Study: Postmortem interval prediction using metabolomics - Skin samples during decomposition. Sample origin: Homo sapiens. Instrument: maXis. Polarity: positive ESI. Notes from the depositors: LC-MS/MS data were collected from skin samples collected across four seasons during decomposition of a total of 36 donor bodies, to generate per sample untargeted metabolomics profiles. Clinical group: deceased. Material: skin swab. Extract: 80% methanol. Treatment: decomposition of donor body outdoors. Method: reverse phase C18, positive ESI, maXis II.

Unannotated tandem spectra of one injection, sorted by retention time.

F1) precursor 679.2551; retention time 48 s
263.9982[21]
279.1210[29]
337.1047[357]
337.1534[34]
338.0515[30]
338.1052[176]
339.1162[27]
363.8654[34]
365.0349[22]
365.1353[1000]
366.0988[43]
366.1421[189]
367.1451[49]
368.1470[21]
440.8474[24]
468.0289[23]

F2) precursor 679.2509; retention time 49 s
78.0448[20]
107.0441[28]
335.1792[31]
337.1068[460]
338.1010[62]
339.1124[70]
365.1352[1000]
366.0142[29]
366.0947[59]
366.1426[180]
367.0812[24]
367.1588[38]
368.1287[21]

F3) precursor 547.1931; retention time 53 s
163.0726[42]
196.0509[42]
233.0152[27]
233.0522[100]
233.0939[43]
253.0487[27]
282.0358[33]
336.9019[56]
337.1034[1000]
338.1041[237]
339.0276[27]
339.1136[101]
340.1025[40]
345.1646[29]
346.9709[34]
348.0904[66]
365.1194[37]
429.3993[27]

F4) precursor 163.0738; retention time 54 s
105.0321[212]
136.9753[136]
163.0723[1000]

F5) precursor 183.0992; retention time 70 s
147.0759[897]
165.0849[1000]

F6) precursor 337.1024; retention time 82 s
336.9943[68]
337.0924[1000]
337.2318[80]

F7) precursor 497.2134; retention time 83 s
160.9444[181]
184.0946[38]
215.0587[218]
283.0215[106]
337.0671[481]
337.1088[1000]
338.0029[208]
338.1054[454]
339.0598[181]
339.1089[164]
355.1162[51]
371.2198[147]

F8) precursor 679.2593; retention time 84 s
224.9340[37]
273.1028[49]
317.1922[59]
337.1017[574]
338.0315[33]
338.0845[40]
338.1226[34]
339.0934[68]
361.7557[24]
365.0161[121]
365.0621[32]
365.1304[1000]
366.1320[190]
367.1435[63]
368.7313[40]
443.0463[37]
505.2312[42]
526.8997[22]
564.0135[24]

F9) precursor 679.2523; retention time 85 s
337.0868[420]
338.1124[37]
338.7978[37]
344.8715[21]
364.9883[73]
365.0679[46]
365.1263[1000]
366.1089[63]
366.1441[348]
366.2875[20]
366.8567[23]
367.1412[101]
368.8925[21]
517.2912[32]
530.9998[54]

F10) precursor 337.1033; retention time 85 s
180.0725[80]
204.8744[66]
303.6918[15]
310.7363[29]
337.1003[1000]

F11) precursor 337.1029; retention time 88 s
87.0044[30]
165.0208[21]
183.0841[57]
337.0980[1000]

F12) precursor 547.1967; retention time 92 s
233.0509[47]
233.0751[103]
336.9484[59]
337.1090[1000]
338.1045[178]
339.1115[40]
345.1547[38]
350.0870[27]
367.1816[47]
407.0399[36]
514.1938[24]
544.1568[46]

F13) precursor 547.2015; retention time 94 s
233.0786[160]
234.0885[60]
239.1298[53]
318.0734[38]
336.9793[113]
337.0225[85]
337.1025[1000]
338.1181[340]
339.1093[145]
491.1779[33]

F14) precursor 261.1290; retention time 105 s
182.5038[1000]

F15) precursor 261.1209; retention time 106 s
243.1174[1000]

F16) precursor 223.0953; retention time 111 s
154.0952[1000]

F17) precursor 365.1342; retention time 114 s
135.0070[55]
163.0838[41]
230.9603[47]
243.1165[44]
257.7931[12]
313.8092[12]
321.7608[12]
323.2177[21]
357.2258[21]
360.1513[9]
365.1309[1000]

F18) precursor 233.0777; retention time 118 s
193.0891[124]
233.0789[1000]

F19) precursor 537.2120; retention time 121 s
136.8405[35]
166.9724[82]
177.0141[86]
225.1064[84]
243.0998[39]
295.0966[64]
303.0860[68]
327.1696[105]
336.9976[97]
337.1045[1000]
338.0460[150]
338.1058[179]
339.1020[97]
339.1924[43]
365.1366[88]
367.1024[70]
368.1314[49]
369.0811[70]
479.2057[64]
535.1534[74]
535.1802[53]

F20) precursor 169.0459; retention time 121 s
93.0352[204]
141.0479[193]
151.0706[121]
169.0466[1000]

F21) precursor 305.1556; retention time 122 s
137.0637[805]
215.0193[675]
265.0621[1000]
303.0771[559]
303.2094[454]

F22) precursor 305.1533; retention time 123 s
137.0553[133]
137.1482[43]
257.0557[99]
265.1490[151]
273.0918[139]
280.9277[90]
283.0138[67]
285.1921[52]
305.1523[1000]

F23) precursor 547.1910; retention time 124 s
197.1113[36]
233.0799[155]
234.0736[35]
335.9784[42]
336.9894[42]
337.0216[46]
337.1012[1000]
337.3470[35]
337.7271[23]
338.0490[84]
338.0863[121]
338.1055[171]
339.0743[34]
339.1060[36]
340.1095[42]
351.1548[35]
352.0565[29]
355.1145[23]
366.1530[42]
371.1386[35]
385.1227[24]
387.1523[41]
429.1845[49]
444.0318[42]
453.9870[29]
504.9967[33]

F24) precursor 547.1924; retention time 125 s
207.0412[52]
233.0442[34]
233.0756[439]
233.2166[60]
234.0793[45]
237.0015[62]
241.9607[25]
293.1634[73]
337.1041[1000]
338.0561[74]
338.1068[370]
339.1085[107]
366.1381[36]
371.0887[52]
399.0916[49]
417.0595[33]
544.3126[41]
545.1558[33]

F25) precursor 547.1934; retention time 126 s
105.0339[96]
149.0474[53]
233.0677[122]
233.0841[108]
234.0870[33]
247.1023[59]
255.1329[40]
261.0855[62]
261.1199[49]
319.1216[60]
337.0256[49]
337.1024[1000]
338.0638[47]
338.1150[90]
338.9751[24]
339.0903[58]
339.2730[28]
353.0980[30]
360.1227[38]
399.0478[45]
431.1249[42]
516.1225[59]
524.1401[44]

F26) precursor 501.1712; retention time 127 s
216.0179[730]
337.0015[952]
340.1513[206]
351.0469[555]
365.1497[460]
366.1209[476]
406.9375[286]
455.1498[1000]
499.1669[714]

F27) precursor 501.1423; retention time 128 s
231.1669[471]
233.0636[529]
234.0795[958]
260.0977[257]
261.0655[657]
289.1797[515]
298.1217[986]
301.0512[772]
325.0530[414]
340.2050[700]
353.0313[815]
418.7646[1000]

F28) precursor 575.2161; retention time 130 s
225.1185[62]
233.0586[37]
257.0479[71]
258.1054[83]
261.0812[101]
261.1121[195]
262.1180[147]
263.0932[80]
283.1426[76]
317.1241[92]
337.1021[347]
338.1103[55]
339.0951[85]
353.1217[69]
365.1333[1000]
365.1851[92]
365.2221[128]
366.1382[273]
367.1462[112]
373.1270[85]
471.4566[32]
473.0544[25]
499.1048[57]
517.1163[41]

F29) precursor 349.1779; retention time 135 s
125.0650[560]
153.0543[183]
155.0656[614]
173.0587[505]
185.0633[569]
185.0832[1000]
186.0872[633]
210.1019[284]
221.0853[404]
239.0954[404]
253.1094[532]
254.0757[422]
258.0991[486]
267.0887[413]
287.2618[174]

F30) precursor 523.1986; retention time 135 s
93.0454[26]
185.0809[59]
209.0755[68]
227.0876[74]
228.8978[68]
243.0378[63]
253.0823[81]
261.0724[21]
265.0647[41]
271.2191[26]
283.1334[100]
284.0870[21]
284.1339[22]
289.0601[128]
307.1172[68]
311.1053[62]
311.2544[75]
337.0238[87]
337.1056[1000]
338.0312[32]
338.0577[82]
338.0863[43]
338.1239[171]
339.0316[56]
339.1176[76]
366.1289[35]
371.0242[38]
521.1683[65]
521.2061[68]

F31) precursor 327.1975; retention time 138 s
134.0911[88]
177.0003[42]
177.1136[184]
239.1437[112]
265.1305[53]
301.0591[79]
310.1407[64]
327.1927[1000]

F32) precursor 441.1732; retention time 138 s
91.0579[938]
113.0193[554]
126.0307[815]
168.0661[723]
209.0514[1000]
261.1118[692]
353.1361[616]
384.0497[508]
389.0674[431]
421.2149[584]
435.3753[277]

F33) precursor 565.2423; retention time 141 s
225.0364[69]
225.0584[87]
241.1210[63]
251.1245[1000]
252.1262[224]
253.9545[52]
259.0838[52]
261.0491[94]
265.0555[70]
273.0539[91]
291.0368[50]
303.0404[76]
305.1303[20]
317.0557[74]
323.0549[78]
337.0796[272]
337.1060[196]
338.0744[74]
343.1084[81]
365.1171[150]
366.1234[91]
367.1310[39]
373.0244[69]
383.0231[80]
383.1553[59]
386.1364[43]

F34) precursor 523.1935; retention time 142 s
95.0131[110]
150.9610[108]
207.0665[70]
220.0729[148]
237.1037[152]
238.9542[110]
241.1276[63]
248.0935[70]
250.9200[84]
251.1226[86]
275.0385[82]
283.1462[89]
295.1052[70]
295.1480[105]
296.1014[76]
298.1216[68]
323.1157[68]
337.0056[112]
337.0361[95]
337.0980[1000]
338.0981[561]
339.0645[89]
339.1108[68]
341.1111[82]
349.0513[89]
353.1225[53]
365.0853[97]
365.1293[74]
366.1197[42]
379.0675[57]
427.1630[80]
474.9321[89]
507.4842[84]

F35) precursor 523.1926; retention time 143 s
162.8678[52]
181.0782[41]
188.1009[74]
209.0629[53]
219.0370[105]
235.0909[79]
238.0905[59]
241.0036[41]
241.0265[102]
251.1315[141]
261.0222[73]
262.1047[79]
265.0882[68]
265.1180[59]
267.1016[133]
279.0749[47]
281.1361[76]
283.1450[67]
295.1525[99]
297.1393[65]
298.1342[67]
311.1520[42]
312.9708[102]
321.9159[53]
323.0652[44]
333.1018[45]
337.1057[1000]
338.0811[182]
338.1347[70]
343.9017[91]
365.1439[80]
366.1212[73]
433.1274[58]
469.9201[27]
489.2670[42]
521.1644[76]

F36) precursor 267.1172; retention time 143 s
105.0705[166]
164.1107[122]
181.0320[50]
189.0994[209]
189.1196[176]
205.1808[40]
209.0845[144]
225.0407[133]
243.0383[130]
249.0782[201]
261.0023[194]
265.1151[137]
267.1195[1000]

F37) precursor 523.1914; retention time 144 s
181.0541[43]
187.1035[34]
209.0723[100]
210.1091[38]
219.0908[27]
238.0631[26]
247.0786[34]
261.0719[41]
265.1159[43]
277.0950[41]
285.0449[39]
285.0845[42]
289.0586[30]
295.0661[32]
307.0549[29]
307.1009[33]
328.9169[25]
337.0093[44]
337.1050[1000]
337.1626[30]
337.7195[35]
338.1123[146]
343.0569[47]
345.0874[37]
360.9218[34]
376.0905[31]
429.1506[28]
451.9617[34]
481.2903[30]
520.9518[28]

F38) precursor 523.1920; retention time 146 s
126.0328[94]
145.0504[92]
149.0583[70]
185.0431[62]
187.0695[44]
203.1092[59]
209.0862[60]
209.1305[100]
229.8973[106]
233.0754[76]
261.0684[44]
281.1021[52]
283.1479[71]
285.0304[90]
296.9528[56]
297.0837[86]
314.1084[48]
328.1021[65]
336.9991[70]
337.1023[1000]
337.9955[63]
338.1079[257]
339.1086[87]
340.1546[54]
342.8764[52]
365.0860[63]
365.2392[75]
380.1145[40]
395.0327[68]
403.1677[79]
430.1074[27]
433.9420[83]
467.0945[59]
475.0634[68]
485.1506[56]

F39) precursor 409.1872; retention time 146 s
101.0576[173]
118.8401[42]
147.1146[75]
184.0683[245]
185.0339[248]
209.0781[137]
212.0511[203]
219.1984[154]
229.2474[49]
230.1447[46]
239.2389[127]
248.1784[170]
250.1174[350]
254.0825[118]
255.0770[144]
280.0889[167]
293.0209[88]
299.0586[137]
321.0965[95]
349.1619[284]
363.1601[242]
388.2178[212]
407.1440[170]
407.1880[1000]
407.3051[147]
409.1863[879]

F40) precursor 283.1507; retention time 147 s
83.0888[56]
95.0423[41]
97.0969[59]
113.1303[82]
121.1027[85]
133.0921[11]
193.0848[32]
237.0574[22]
259.0020[51]
265.1358[151]
267.1194[38]
281.1171[98]
281.1331[72]
283.1505[1000]
